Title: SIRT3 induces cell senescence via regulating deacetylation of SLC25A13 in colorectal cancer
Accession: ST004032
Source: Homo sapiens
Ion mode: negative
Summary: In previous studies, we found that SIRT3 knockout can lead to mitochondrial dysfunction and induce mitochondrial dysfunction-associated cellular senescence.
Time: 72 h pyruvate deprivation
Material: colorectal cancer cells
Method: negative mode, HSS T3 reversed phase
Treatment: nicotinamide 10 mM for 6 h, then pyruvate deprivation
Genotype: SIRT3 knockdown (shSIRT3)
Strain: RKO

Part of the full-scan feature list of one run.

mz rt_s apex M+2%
310.0008 490 2.0e6 -
100.0021 490 2.0e6 -
316.1500 490 1.3e6 -
326.0981 490 1.3e6 -
325.0430 490 1.3e6 -
386.0038 490 1.2e6 -
438.0992 490 1.1e6 -
141.0287 490 9.6e5 -
281.1064 490 9.1e5 -
326.1232 490 7.7e5 -
291.1009 490 6.3e5 -
312.0009 490 5.9e5 -
331.1134 490 5.8e5 -
401.1661 490 5.5e5 -
302.1167 490 5.3e5 -
447.2076 490 5.0e5 -
265.0926 490 4.8e5 -
232.0578 490 4.3e5 -
354.9982 490 4.2e5 -
227.0661 490 4.2e5 -
342.1656 490 4.1e5 -
112.0021 490 3.6e5 -
434.0859 490 3.4e5 -
576.1216 490 3.2e5 -
214.0455 490 3.1e5 -
420.1429 490 3.0e5 -
118.0127 490 3.0e5 -
185.0551 490 2.9e5 -
157.0237 490 2.7e5 -
625.0929 490 2.2e5 -
127.0382 490 2.1e5 -
132.0283 490 1.9e5 -
88.0021 491 1.8e6 -
221.0917 491 1.6e6 -
226.0707 491 1.3e6 -
230.0657 491 1.3e6 -
249.0616 491 1.2e6 -
417.1070 491 9.5e5 -
190.0163 491 9.5e5 -
102.0178 491 9.4e5 -
344.1449 491 8.8e5 -
569.1301 491 7.5e5 -
561.1484 491 7.2e5 -
372.1397 491 7.1e5 -
114.3838 491 6.4e5 -
463.0947 491 6.2e5 -
324.0492 491 5.7e5 -
434.1221 491 5.1e5 -
112.0385 491 4.6e5 -
331.1498 491 4.5e5 -
326.0091 491 4.4e5 -
206.0807 491 4.1e5 -
202.0705 491 3.7e5 -
130.0127 491 3.4e5 -
258.1448 491 3.2e5 -
356.1813 491 2.9e5 -
336.0494 491 2.6e5 -
424.1345 491 2.5e5 -
78.9170 491 2.4e5 -
101.0225 492 1.8e6 -
384.0857 492 1.6e6 -
473.1330 492 1.4e6 -
505.1072 492 1.3e6 -
958.3961 492 1.2e6 -
187.1072 492 1.1e6 -
314.1346 492 1.0e6 -
201.1229 492 7.8e5 -
266.1022 492 6.7e5 -
231.1336 492 6.4e5 -
342.1292 492 4.1e5 -
235.1074 492 3.7e5 -
153.0287 492 3.6e5 -
434.2125 492 3.2e5 -
85.0276 492 3.2e5 -
359.1555 492 3.1e5 -
533.1541 492 3.0e5 -
114.0541 492 2.9e5 -
328.1864 492 2.9e5 -
409.0043 492 2.6e5 -
143.0443 492 2.4e5 -
192.0320 493 2.0e6 -
129.0174 493 1.8e6 -
460.1930 493 1.1e6 -
259.0384 493 8.4e5 -
279.0835 493 7.5e5 -
224.0550 493 6.5e5 -
451.0943 493 6.0e5 -
236.0914 493 5.4e5 -
544.2237 493 5.2e5 -
404.1119 493 5.0e5 -
130.0854 493 5.0e5 -
234.0793 493 4.9e5 -
273.1446 493 4.3e5 -
244.1289 493 4.1e5 -
119.0330 493 3.9e5 -
433.1363 493 3.4e5 -
574.1798 493 3.3e5 -
336.1189 493 3.1e5 -
322.0332 493 2.9e5 -
115.0130 493 2.4e5 -
